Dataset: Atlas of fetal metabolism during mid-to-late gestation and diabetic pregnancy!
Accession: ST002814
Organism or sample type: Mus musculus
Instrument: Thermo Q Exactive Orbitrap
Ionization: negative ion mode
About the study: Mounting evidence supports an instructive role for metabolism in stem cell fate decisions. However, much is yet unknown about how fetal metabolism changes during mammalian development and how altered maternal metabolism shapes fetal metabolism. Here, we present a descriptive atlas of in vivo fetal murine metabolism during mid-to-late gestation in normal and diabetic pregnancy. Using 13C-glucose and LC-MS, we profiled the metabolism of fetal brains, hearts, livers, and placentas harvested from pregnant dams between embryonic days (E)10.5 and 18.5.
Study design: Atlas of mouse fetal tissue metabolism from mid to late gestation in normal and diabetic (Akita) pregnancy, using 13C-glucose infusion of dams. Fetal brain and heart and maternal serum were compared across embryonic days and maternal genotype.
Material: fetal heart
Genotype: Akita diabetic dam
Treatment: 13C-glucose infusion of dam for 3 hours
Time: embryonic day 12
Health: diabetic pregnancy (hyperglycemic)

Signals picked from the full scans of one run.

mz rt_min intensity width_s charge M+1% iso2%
284.0479 12.00 1.2e4 91 - - -
367.1088 12.00 1.1e4 17 - - -
179.0339 12.00 1.0e4 66 - - -
143.9142 12.06 1.4e5 91 - - -
323.1451 12.06 1.2e5 28 1 14 -
138.9091 12.06 3.8e4 55 - - -
345.1268 12.06 3.0e4 28 - - -
116.9410 12.06 2.6e4 24 - - -
99.9243 12.06 2.6e4 81 - - -
189.9575 12.06 1.4e4 87 - - -
214.9328 12.06 1.2e4 76 - - -
116.9607 12.06 1.0e4 31 - - -
305.9712 12.06 1.0e4 38 - - -
188.9534 12.06 9.3e3 80 - - -
200.9100 12.06 9.2e3 28 - - -
178.9743 12.06 8.8e3 90 - - -
327.9533 12.06 8.2e3 24 - - -
327.9842 12.06 7.6e3 34 - - -
298.9126 12.12 2.0e4 136 - - -
176.0092 12.12 1.5e4 21 - - -
196.8936 12.12 1.4e4 55 - - -
172.9160 12.12 1.2e4 94 - - -
173.1172 12.12 9.6e3 441 - - -
181.9577 12.12 9.5e3 87 - - -
141.9650 12.12 9.3e3 94 - - -
288.0695 12.12 7.8e3 35 - - -
156.9475 12.12 7.7e3 31 - - -
182.9371 12.18 8.4e4 31 - - -
116.9136 12.18 2.3e4 61 - - -
260.9284 12.18 2.0e4 133 - - -
216.8528 12.18 1.7e4 41 - - -
196.9028 12.18 1.6e4 34 - - -
116.9322 12.18 1.2e4 31 - - -
116.9331 12.18 8.8e3 51 - - -
182.8965 12.24 5.9e4 31 - - -
316.8892 12.24 2.7e4 71 1 31 -
184.8930 12.24 1.9e4 48 - - -
116.8935 12.24 1.5e4 35 - - -
187.9042 12.24 1.3e4 95 - - -
144.9145 12.24 1.3e4 118 - - -
182.9597 12.29 1.7e5 114 - - -
210.0034 12.29 1.3e5 21 - - -
112.0026 12.29 6.1e4 24 - - -
237.0033 12.29 1.0e4 14 - - -
166.0599 12.29 1.0e4 118 - - -
183.9876 12.35 6.3e4 27 - - -
185.0079 12.35 2.6e4 20 - - -
249.0032 12.35 1.5e4 20 - - -
269.0229 12.35 1.4e4 61 - - -
357.0259 12.40 3.2e4 33 - - -
238.9121 12.40 3.0e4 61 - - -
281.0213 12.40 1.3e4 27 - - -
100.9322 12.40 1.2e4 17 - - -
361.1495 12.40 1.1e4 154 - - -
265.1472 12.40 1.0e4 77 - - -
144.1097 12.40 1.0e4 365 - - -
227.0916 12.40 8.0e3 27 - - -
185.0894 12.46 1.9e5 27 1 6 -
198.9874 12.46 1.8e5 17 - - -
265.0565 12.46 1.1e5 27 - - -
229.0796 12.46 8.1e4 30 - - -
219.0653 12.46 7.6e4 27 - - -
115.9193 12.46 6.9e4 23 - - -
285.0373 12.46 5.5e4 33 - - -
234.0036 12.46 5.5e4 20 - - -
251.0617 12.46 5.3e4 23 - - -
291.0545 12.46 5.1e4 27 - - -
245.0227 12.46 4.7e4 23 - - -
188.9930 12.46 4.6e4 27 - - -
269.0724 12.46 4.2e4 23 - - -
287.0383 12.46 3.8e4 30 - - -
334.1410 12.46 3.4e4 27 - - -
309.0523 12.46 2.8e4 33 - - -
356.1851 12.46 2.5e4 27 - - -
331.1828 12.46 2.4e4 20 - - -
170.1002 12.46 2.3e4 444 - - -
263.0799 12.46 2.2e4 33 - - -
351.1821 12.46 2.1e4 20 - - -
413.1310 12.46 2.0e4 20 - - -
201.0325 12.46 1.9e4 23 - - -
212.0878 12.46 1.9e4 30 - - -
419.1489 12.46 1.8e4 20 - - -
327.0310 12.46 1.6e4 27 - - -
154.9971 12.46 1.6e4 17 - - -
353.1773 12.46 1.5e4 13 - - -
476.1436 12.46 1.4e4 23 - - -
371.1751 12.46 1.4e4 20 - - -
289.0590 12.46 1.4e4 30 - - -
225.9983 12.46 1.3e4 17 - - -
433.1435 12.46 1.3e4 17 - - -
319.0626 12.46 1.3e4 17 - - -
226.1077 12.46 1.3e4 482 - - -
285.0154 12.46 1.2e4 16 - - -
267.0357 12.46 1.2e4 23 - - -
301.0643 12.46 1.2e4 23 - - -
337.1849 12.46 1.2e4 30 - - -
345.0587 12.46 1.2e4 20 - - -
389.0225 12.46 1.2e4 27 - - -
310.0051 12.46 9.9e3 30 - - -
214.9644 12.46 9.8e3 13 - - -
